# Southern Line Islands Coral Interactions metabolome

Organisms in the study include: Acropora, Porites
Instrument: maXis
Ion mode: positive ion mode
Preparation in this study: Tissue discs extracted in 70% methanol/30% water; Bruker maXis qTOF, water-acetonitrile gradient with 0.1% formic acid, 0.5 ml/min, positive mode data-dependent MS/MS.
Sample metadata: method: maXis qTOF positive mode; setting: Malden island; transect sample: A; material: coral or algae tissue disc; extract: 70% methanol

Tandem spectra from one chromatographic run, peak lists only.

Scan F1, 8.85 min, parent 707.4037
76.0030:57 223.1360:55 226.9518:100 233.1766:51 265.1099:74 265.1617:51 283.1360:55 293.1359:54 303.1742:63 327.2300:48 365.2771:49 436.4949:57 549.3618:49 596.7443:69 611.4047:59 649.3740:59 663.4888:49 703.5751:52 704.5216:50 704.7715:76 705.3947:62 705.4822:56

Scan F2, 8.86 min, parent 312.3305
88.0858:86 107.0853:69 121.0903:73 129.0715:100 131.0621:80 135.1215:73 139.1184:86 141.0595:90 151.0816:80 157.0649:84 161.0938:82 179.0970:94 182.0523:82 182.0899:90 188.0191:86 193.1572:65 202.0820:92 228.1467:67 256.2589:86 265.0710:80 295.2422:73 310.3096:73

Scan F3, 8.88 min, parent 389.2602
109.0632:49 115.0034:55 123.0428:100 137.0928:49 142.0255:47 148.9898:61 149.0231:76 181.1241:58 203.1159:51 206.0166:69 233.1160:57 236.1980:51 271.1453:50 320.2680:73 327.3017:59 330.1055:73 346.1380:50 347.1942:53 358.0775:76 374.8485:58 387.2364:88 387.3788:66

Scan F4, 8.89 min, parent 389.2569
96.0552:20 109.0987:20 122.0317:20 123.0209:23 135.1193:18 141.0926:18 162.0679:18 215.9759:19 237.1076:26 249.1071:20 261.1132:31 275.1984:18 289.1389:22 296.1938:18 307.2669:20 333.2304:20 345.0025:28 373.2245:22 387.1795:19 387.2281:53 387.2970:17 389.2544:100

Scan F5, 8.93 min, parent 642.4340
126.9525:65 139.0715:68 157.1023:77 163.0321:65 163.1109:78 225.0996:84 228.0596:67 249.1435:74 272.1165:68 280.1532:65 323.2959:61 324.3130:68 385.1925:65 409.2643:65 422.3486:65 437.3539:64 468.2905:70 488.3301:67 504.3457:83 604.3384:62 640.4073:65 642.4374:100

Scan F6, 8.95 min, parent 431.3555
90.9781:60 137.0599:59 152.0761:57 175.0839:61 188.1197:52 193.0910:55 210.2053:67 233.1136:58 277.1379:100 289.1178:51 289.1855:52 298.2174:53 323.2235:51 328.1083:55 371.2383:57 372.9236:52 376.2094:60 377.1287:52 379.1335:60 383.2831:56 389.2177:55 412.3386:68

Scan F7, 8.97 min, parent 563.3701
124.0849:16 167.1492:16 179.0382:16 179.0692:26 197.0591:15 197.0792:50 227.0476:15 239.0886:31 256.3078:17 301.1777:18 335.2095:33 375.1723:16 391.2072:31 391.2426:24 452.2349:17 500.4197:16 503.3441:21 560.4010:35 561.3384:29 561.3923:60 561.4402:30 563.3632:100

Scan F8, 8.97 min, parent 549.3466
137.0532:43 137.1348:28 138.0663:29 178.1711:29 183.0640:50 185.0822:76 201.0748:37 281.0899:31 281.1402:29 291.2389:31 305.1595:32 326.0859:40 435.1608:28 485.4353:34 489.3188:56 490.4476:30 492.5544:30 546.3752:57 547.3129:47 547.3657:48 547.4571:42 549.3409:100

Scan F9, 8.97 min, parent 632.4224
158.9664:46 177.0941:40 194.9537:39 205.1577:41 215.1049:40 220.1314:40 221.1514:40 226.9530:74 239.1252:42 251.0961:76 258.2169:50 291.2336:39 293.1682:64 308.1516:59 317.2158:48 361.1726:44 362.9222:49 390.7316:51 406.2819:39 465.2458:44 629.4327:70 630.4050:100

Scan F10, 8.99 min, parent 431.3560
121.0662:52 121.1012:53 136.0904:55 145.1019:49 157.1248:48 163.0525:53 187.8937:52 233.8336:48 239.1316:48 271.7260:51 287.2737:62 303.1985:49 311.2886:52 313.2169:49 328.2378:56 335.2571:55 369.1751:51 411.3286:55 412.3350:83 415.2088:49 429.3308:74 431.3542:100

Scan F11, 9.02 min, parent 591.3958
185.1292:14 193.0769:14 193.1156:15 233.1492:14 253.1073:15 264.1353:17 286.3130:13 294.9959:15 295.1429:13 315.6969:13 343.2227:14 361.2635:17 377.2223:13 479.2555:19 499.3830:13 531.3614:14 554.8848:25 588.2433:13 588.3287:13 588.4446:18 589.4105:16 591.3869:100

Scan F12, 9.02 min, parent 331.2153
107.0853:24 109.0986:32 122.1526:9 123.1157:31 131.0894:26 137.0998:21 160.0849:39 161.0533:24 161.0710:35 161.0912:25 165.0484:24 169.1054:33 192.1764:41 222.1530:25 223.0379:28 259.1164:16 273.1089:18 273.1465:32 286.1648:21 289.1421:23 313.2404:29 331.2122:100

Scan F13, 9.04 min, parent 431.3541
90.9764:54 123.1151:45 135.0475:46 158.9638:54 161.0610:43 161.1266:54 186.0701:59 233.1219:45 278.0053:51 285.2498:48 302.1873:47 306.1827:42 313.2053:48 325.2599:49 328.1451:45 331.1698:52 333.1685:51 345.2797:63 347.1721:48 373.2335:64 384.3726:57 431.3493:100

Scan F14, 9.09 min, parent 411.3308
98.0607:67 105.0683:61 111.0825:63 119.0838:64 121.0640:67 121.1027:100 123.1190:71 133.0612:71 159.1131:93 163.1104:61 164.1140:63 173.1268:68 185.1212:74 191.1851:74 199.1027:64 199.1474:72 202.1669:69 203.1359:63 225.1594:68 229.1128:65 229.1610:63 371.1434:63

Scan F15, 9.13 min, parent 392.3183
97.0605:48 98.9837:41 111.0050:41 122.0578:67 135.0430:44 166.9951:40 167.1134:41 174.9502:41 180.0813:50 223.0946:38 253.1444:41 277.1467:44 278.2512:43 307.1519:47 310.2993:41 332.2972:41 346.2941:45 349.1594:43 374.7412:42 389.2447:72 390.2606:100 390.3113:40

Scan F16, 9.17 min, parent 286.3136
116.0772:20 129.1254:17 146.1174:34 151.0103:32 161.0505:23 169.0481:21 176.0623:25 185.1126:22 189.9860:25 196.0944:33 198.1287:16 201.0473:21 209.0124:20 209.1131:6 214.9732:17 223.0285:24 284.0671:18 284.2382:16 284.2888:100 284.3288:20

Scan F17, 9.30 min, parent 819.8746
391.2874:7 392.2830:3 438.5117:2 451.3762:9 452.3836:2 480.5154:4 481.5143:2 482.5299:100 483.5338:30 484.5382:6 486.3542:13 487.3578:4

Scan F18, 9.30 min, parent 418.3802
119.0794:67 151.0033:83 155.0683:73 163.1134:88 171.0313:78 186.0403:67 197.0855:84 217.1180:67 222.1174:67 247.1632:100 273.1682:75 277.0934:67 279.1447:81 303.2331:69 324.1482:69 361.2068:80 361.2350:80 371.2506:100 373.8398:69 394.3122:75 403.2429:69 418.3772:94

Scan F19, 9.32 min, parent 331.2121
97.0213:3 121.0663:21 164.0402:18 179.0652:22 181.0844:21 184.1127:16 187.0899:25 189.0852:24 221.1192:25 240.2720:20 271.1295:23 273.1521:19 303.1226:22 305.8733:8 321.7272:3 328.3800:15 329.1920:22 331.2080:100

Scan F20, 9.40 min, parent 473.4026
125.0911:39 137.1206:40 149.1330:47 168.0637:37 246.9406:39 259.0904:46 284.3088:39 301.1738:39 305.1186:39 319.1502:40 343.2590:37 360.3170:37 361.2302:50 361.2553:66 362.2244:41 417.3398:49 429.3381:43 438.2964:41 442.9044:46 446.4341:39 471.2006:43 471.3831:100

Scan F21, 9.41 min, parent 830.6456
132.9920:71 176.1364:60 183.0980:73 186.1268:81 226.9524:70 228.9436:60 231.8468:68 240.9565:60 245.1953:73 291.2097:60 338.3355:71 350.2787:75 362.2963:62 391.2722:73 404.2179:75 404.2939:60 429.2845:60 491.3217:100 510.5480:100 555.2308:70 560.8587:62 601.4343:63

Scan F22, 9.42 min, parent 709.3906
133.0866:52 137.0879:58 157.1194:48 187.1764:60 226.9515:74 284.2920:53 325.1265:49 335.2673:54 360.3153:73 361.1645:54 367.2189:60 375.3265:52 438.5089:88 452.5141:51 498.3374:49 622.7745:74 627.2631:54 668.4567:49 673.5169:49 707.3985:52 707.4843:60 709.3826:100

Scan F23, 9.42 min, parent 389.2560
121.0988:21 124.0404:21 125.1000:28 153.1260:19 165.0910:19 170.2121:20 173.0516:20 182.1620:21 191.0658:20 198.8438:19 261.1512:25 279.1807:22 291.2369:22 292.2261:19 299.1669:25 308.1809:19 312.8349:18 333.1993:26 344.6728:18 359.2003:19 387.2346:51 389.2509:100

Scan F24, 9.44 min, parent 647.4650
117.0917:31 135.0752:25 136.0531:25 139.0737:26 175.9518:25 193.0880:29 223.1389:27 233.0944:26 251.1245:27 333.3755:28 363.1763:29 363.3888:27 375.1801:26 375.3343:28 393.2141:27 396.2550:31 417.3607:34 441.2938:26 629.7140:30 645.3579:65 645.4957:100 645.5627:25

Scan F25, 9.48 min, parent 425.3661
105.0661:7 109.1027:20 125.0266:7 131.0096:8 135.1201:9 143.1067:7 158.1591:8 181.0839:7 183.0632:7 184.9910:7 215.0347:8 227.0385:7 282.3090:7 283.0854:8 286.3093:7 330.8833:7 332.1122:7 361.3060:8 387.1515:9 423.2270:8 423.2563:11 425.3598:100

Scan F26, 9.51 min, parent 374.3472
105.0714:17 107.0870:8 115.0736:8 119.0812:8 123.1199:10 132.0776:9 133.0882:9 145.1015:11 149.0915:9 150.0920:100 151.0934:9 164.0803:10 193.1235:8 219.0190:9 219.0632:9 230.1677:10 256.8556:10 267.0018:8 315.1800:8 329.1725:9 330.2097:8 343.3288:10

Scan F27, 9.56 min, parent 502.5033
99.0863:49 123.0778:47 152.0711:45 177.1572:53 201.8155:47 226.9601:50 233.1211:49 247.1968:64 252.8759:100 262.1398:46 275.1686:50 307.2414:52 334.1709:46 403.2176:71 405.1943:47 415.3931:53 433.6829:48 445.3306:56 471.3317:54 485.3993:47 500.3808:53 502.4988:82

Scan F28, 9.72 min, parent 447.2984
107.9654:8 111.1160:8 113.0673:9 121.0710:8 125.0957:9 183.1415:9 235.0937:12 236.9665:8 243.9321:8 273.1483:10 279.1912:8 285.1422:8 287.1656:8 318.0637:9 360.2277:10 404.2506:8 409.2722:9 444.3473:10 445.2588:11 445.3277:18 445.3586:15 447.2940:100

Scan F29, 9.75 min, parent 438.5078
115.0398:81 119.0838:74 123.0417:86 141.0950:84 145.0995:79 157.1048:74 177.1261:91 184.8938:84 195.1012:89 239.0516:93 242.2812:72 242.3034:79 244.2867:89 251.0910:75 266.0765:84 277.2625:72 279.1182:100 305.2397:91 311.1692:77 348.2857:75 378.2728:81 406.2141:77

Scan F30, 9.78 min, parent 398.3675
98.0983:21 112.1104:15 114.0895:100 115.0950:14 123.1155:18 127.1107:13 149.1274:15 158.1589:17 185.2101:13 189.1694:16 224.0969:13 245.2233:13 261.1254:14 270.1920:17 271.1449:12 280.2988:44 281.3098:24 282.2976:16 287.3303:14 295.1492:14 296.3331:39 380.2932:14

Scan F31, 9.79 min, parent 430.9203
113.0565:26 123.1155:25 137.1287:23 158.9662:100 186.0969:26 226.9472:42 231.1049:26 233.0940:28 241.8966:26 255.1616:28 307.1440:28 313.8248:29 317.2046:28 331.2451:24 333.2404:30 345.2776:26 371.2728:31 373.2305:29 429.2561:42 429.2929:44 429.3045:26 429.3182:57

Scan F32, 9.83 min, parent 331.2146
105.0701:57 111.0844:100 119.0835:59 123.0648:63 136.1203:53 146.0478:57 146.0984:50 152.1082:76 200.8528:57 205.0862:49 216.8715:59 227.1044:66 240.2698:47 263.1235:54 268.2623:66 273.1546:59 275.1574:60 285.1990:51 286.2018:72 290.2495:47 304.1483:50 329.1694:54

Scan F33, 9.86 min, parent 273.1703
95.0473:29 95.0939:37 123.0781:29 143.0806:30 145.0970:35 147.1033:20 148.0898:39 155.1053:20 171.1197:28 173.0806:28 214.1281:25 218.1073:30 225.1412:26 226.1488:32 244.1651:14 273.1667:100

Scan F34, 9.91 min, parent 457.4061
109.0993:32 161.0510:31 175.1346:29 191.1571:35 197.0773:45 241.0036:29 259.0911:29 261.1487:31 273.1815:32 286.2122:35 289.2507:29 319.2365:34 331.2462:36 344.1566:39 355.2215:30 373.2747:36 401.3112:29 402.2367:29 442.2441:30 455.2960:40 455.3258:30 457.4037:100

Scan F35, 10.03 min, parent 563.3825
133.0651:14 158.9623:35 159.0411:15 167.1102:15 181.0863:15 222.8798:15 226.9477:88 261.1542:16 270.3149:14 282.3061:17 305.1331:16 324.3408:15 388.2169:16 436.1112:17 520.5833:22 528.8202:16 560.4305:17 560.4988:25 561.3517:29 561.3660:36 561.4525:40 563.3792:100

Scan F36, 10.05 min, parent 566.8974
139.0830:13 155.1127:14 185.1128:12 187.0948:12 226.9509:100 250.1192:14 284.2955:11 285.1284:12 293.1764:12 312.3143:11 362.9280:48 385.8641:12 387.2219:11 430.9068:15 496.9968:11 502.4993:18 533.4307:12 563.3721:23 564.3237:20 564.3778:34 564.6013:25 565.3804:28

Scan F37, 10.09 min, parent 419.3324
99.0428:56 123.0448:62 123.0836:56 125.0955:57 131.0960:56 149.0236:100 166.0829:52 184.1417:56 200.1002:56 215.0257:57 217.0354:55 217.0765:55 221.1255:70 231.1019:63 245.1490:58 301.0079:52 332.2275:58 349.2029:82 360.1476:54 363.1643:58 417.2615:65 417.3691:58

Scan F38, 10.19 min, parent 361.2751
90.9778:83 103.0116:62 120.0781:75 123.0780:58 158.9621:66 175.0392:64 175.0787:72 193.0904:55 205.1488:72 237.1101:62 256.0590:70 269.3030:55 277.1360:64 301.1911:66 303.1528:53 313.2152:67 317.1799:55 319.2249:58 341.1567:72 343.1927:56 359.1845:55 359.2118:100

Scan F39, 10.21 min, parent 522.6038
97.1032:81 109.0982:74 151.1079:100 155.1073:59 191.1534:58 267.1381:68 270.3115:90 282.3156:73 284.2916:70 385.1753:68 412.1951:61 421.2227:74 453.2972:65 474.6544:60 489.4720:80 499.3633:70 505.5107:80 508.5225:85 519.3411:62 519.3922:99 519.5757:68 520.5825:77

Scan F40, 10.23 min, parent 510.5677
139.0758:30 153.0546:20 221.1924:20 253.1214:18 254.2839:48 255.2876:26 258.2809:30 282.3165:69 283.3115:18 284.2922:21 286.3099:18 371.1539:20 445.2782:28 471.3783:26 480.5140:25 492.5483:100 493.5483:27 507.3289:44 507.5677:45 508.3314:51 508.5482:73 508.5636:53

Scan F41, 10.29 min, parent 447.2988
107.9622:8 139.0384:7 146.1512:8 158.9675:9 164.1111:9 178.9862:8 223.0584:9 235.1284:7 247.1753:8 249.1851:13 261.1499:8 295.1904:8 333.2007:10 333.3061:8 361.2101:9 385.2348:7 389.2993:7 412.2365:7 445.2693:24 445.3290:22 445.3683:29 447.2929:100

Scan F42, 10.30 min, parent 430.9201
90.9782:39 112.0514:20 158.9662:100 165.0929:19 177.0965:17 191.0685:17 203.1059:18 226.9506:44 249.1128:19 251.0926:21 287.1618:18 291.1113:17 293.1898:17 303.2186:24 319.1912:20 329.1295:19 345.2791:32 354.3694:20 362.2698:18 373.2314:19 403.3860:24 429.2983:25

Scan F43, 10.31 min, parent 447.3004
123.0404:19 124.0914:22 164.0830:22 173.0232:19 176.1100:23 189.0518:19 219.1371:34 222.9543:22 233.1117:19 235.1314:33 277.1430:19 289.2228:21 294.2643:20 333.2006:26 377.2680:20 387.2531:22 389.2319:24 432.3126:28 433.2483:21 445.2736:59 445.3356:100 445.3505:44

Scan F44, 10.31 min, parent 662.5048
123.0957:10 139.0149:8 166.0905:9 226.9533:26 277.1492:12 307.3743:9 317.2401:9 375.2682:12 494.5683:17 529.2325:9 601.6003:10 610.5867:10 628.8964:9 644.7654:9 659.4485:11 659.4673:16 659.4820:11 659.5183:11 660.3693:14 660.5294:13 660.6214:9 662.4955:100

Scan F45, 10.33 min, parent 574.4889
123.0540:5 137.1348:6 251.1247:5 277.1342:9 291.2036:6 320.2719:5 371.1610:5 471.4140:6 473.4421:10 499.4587:8 505.2758:8 513.4545:6 514.4573:6 537.2814:5 571.3705:6 571.4680:15 571.5065:13 572.3596:6 572.4145:11 572.4791:5 572.5078:10 574.4844:100

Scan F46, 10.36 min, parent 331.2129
119.0079:6 119.0817:10 121.0992:10 137.1024:14 176.8535:10 177.1183:9 181.0816:7 205.0782:10 236.0547:9 246.1569:11 254.2698:9 261.1456:10 270.1570:6 273.1290:9 273.1718:12 275.1227:10 276.1272:10 315.1248:12 316.1891:10 329.1558:9 329.1955:19 331.2087:100

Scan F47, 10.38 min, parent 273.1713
66.0894:9 109.1017:83 111.0445:34 121.1073:94 131.0892:100 133.0999:98 135.0820:81 143.0876:79 147.1128:60 160.9975:81 171.1065:85 174.0873:45 184.1094:70 194.0902:75 226.1635:66

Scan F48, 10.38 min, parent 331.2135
91.0522:70 123.0780:60 133.0678:86 152.9980:88 165.1223:66 177.0780:74 179.1046:72 193.0739:88 203.0986:98 205.0862:80 213.0894:100 257.1750:64 261.1512:78 265.0997:56 265.1904:98 265.2487:94 269.1721:80 271.1483:72 289.1755:98 292.1241:62 315.1168:62 329.1825:82

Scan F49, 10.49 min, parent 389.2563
121.0614:36 121.9640:40 134.0913:36 163.0748:41 188.9859:41 189.0461:34 193.0792:35 195.1006:46 207.0974:37 227.0681:38 234.1190:36 235.1312:59 272.1715:40 280.1158:43 286.1876:38 287.1424:49 303.2010:40 341.1012:36 345.2233:43 374.2584:36 387.2324:100 387.2880:56

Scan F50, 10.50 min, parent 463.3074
123.0394:26 149.0939:17 165.0512:19 211.1297:19 215.0967:20 215.1190:26 249.1785:27 251.1334:19 261.1509:19 296.1688:20 323.1745:19 357.2336:18 377.2522:18 405.2126:20 407.2512:22 433.2686:20 460.3485:25 461.2788:50 461.3159:23 461.3434:26 461.4053:24 463.3006:100

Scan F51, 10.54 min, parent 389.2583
109.1067:30 111.0424:37 123.0449:30 137.1392:33 163.0724:28 169.0740:25 171.0622:27 178.9847:25 181.0784:29 209.1535:38 219.2166:34 229.1032:30 235.1314:26 249.1033:28 249.1567:32 255.0948:31 279.1275:29 317.1798:25 324.3661:25 345.1977:31 387.2335:87 387.2820:100

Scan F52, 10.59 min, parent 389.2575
51.0421:66 137.0623:61 149.0285:66 189.7941:48 191.1042:46 197.0854:66 219.1400:61 239.1218:55 243.1644:48 243.1861:66 259.1512:49 267.1240:50 277.1326:49 303.1607:49 329.2448:49 331.1981:54 332.1768:89 347.1751:55 347.8022:59 373.3505:56 387.2294:100 387.3191:54

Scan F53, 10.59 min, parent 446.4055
158.9603:76 174.9313:62 175.0374:100 175.9579:56 177.0118:63 193.0323:58 208.1013:59 226.9473:69 229.8329:56 243.9471:81 269.2246:65 277.8819:58 303.2229:63 333.1582:87 349.2476:57 387.2163:93 395.6523:58 406.1168:60 416.4456:64 443.3524:83 444.2704:94 444.3511:98

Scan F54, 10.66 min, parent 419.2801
249.1507:14 263.1194:9 267.1291:8 269.1236:8 277.1744:8 279.1011:9 291.1930:9 293.1458:9 327.1684:8 345.2793:16 347.1384:8 359.1427:8 359.1855:9 359.2514:13 361.2149:12 371.2312:12 401.3063:12 401.3462:9 417.2601:18 417.2706:18 417.2892:25 419.2747:100

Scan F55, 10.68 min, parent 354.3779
88.0781:45 97.0994:52 102.0923:87 109.1005:42 112.1117:72 121.0637:41 123.0404:53 137.0949:43 151.0862:53 161.0960:36 200.0974:42 218.0806:46 264.1703:46 266.1798:43 267.2817:49 284.2886:100 285.2962:44 287.1516:40 298.3158:49 299.3286:51 321.3263:39 336.3584:56

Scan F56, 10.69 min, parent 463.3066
117.0291:38 123.0426:40 133.0953:37 152.0442:38 193.0830:59 219.0928:41 235.1305:57 237.1087:39 248.0646:38 253.1372:38 259.1287:47 354.6954:36 403.2734:59 405.2018:42 407.2457:37 421.3406:100 426.2551:38 439.3614:43 460.3020:36 460.4194:36 461.2767:98 461.3283:95

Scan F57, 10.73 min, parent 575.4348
123.0406:5 203.9365:2 207.1810:3 226.9466:3 257.2838:3 337.2021:3 351.1740:4 434.6835:3 463.3027:23 464.3083:11 474.4306:6 492.5472:4 499.4629:3 513.4631:4 535.2300:4 536.5708:3 541.3254:3 572.4638:4 572.5059:9 573.4189:5 573.4910:9 575.4283:100

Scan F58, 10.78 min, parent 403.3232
109.0984:53 136.1179:65 139.1134:53 157.0620:58 163.0699:60 165.0993:87 167.0769:66 197.1382:56 201.1490:73 214.1249:56 220.1134:70 223.0987:65 223.1416:61 233.1129:54 249.1756:56 313.1991:60 314.2094:76 331.2079:100 343.2235:92 347.2574:57 375.2489:63 401.3059:97

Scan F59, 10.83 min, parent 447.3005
149.1281:25 151.0373:43 163.1131:36 163.1334:29 177.0806:25 190.0931:23 193.0888:31 251.1178:39 263.0974:31 307.0743:25 316.7156:27 319.1857:54 359.2530:37 359.3004:24 375.3414:27 377.2703:24 401.3060:27 445.2280:29 445.2740:73 445.3326:78 445.3443:42 445.3611:100

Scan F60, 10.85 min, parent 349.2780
95.0995:36 97.0621:27 109.0976:31 119.0074:28 123.0786:49 124.0824:28 133.0998:23 149.1377:22 161.8977:23 179.1439:100 193.0875:26 194.1260:24 205.1344:28 212.1575:21 221.1864:27 225.1079:24 234.2287:22 235.1251:22 273.1378:21 289.1921:22 293.2134:45 347.2144:22

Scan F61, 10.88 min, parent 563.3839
151.1490:37 153.0523:27 158.9646:39 207.1380:28 220.9856:27 226.9489:37 235.1256:27 264.1448:30 277.2954:28 284.2923:47 319.2253:35 473.4296:35 495.2729:38 497.3433:29 506.5603:32 531.5113:35 560.4415:34 560.5589:37 561.3647:80 561.4055:100 561.4401:45 561.4897:29

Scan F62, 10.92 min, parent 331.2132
49.0403:6 99.0452:14 123.0365:14 147.1181:10 163.0679:9 207.8667:10 214.1228:11 219.0966:8 219.7776:11 223.1215:10 262.1050:8 263.1565:12 271.1263:10 273.1126:9 289.1731:11 304.2013:9 325.9752:4 329.1935:23 331.2092:100

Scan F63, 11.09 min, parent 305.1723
109.0967:74 137.0931:88 159.1197:80 204.1815:84 249.1828:78 277.1071:78 303.1400:62 303.1864:100
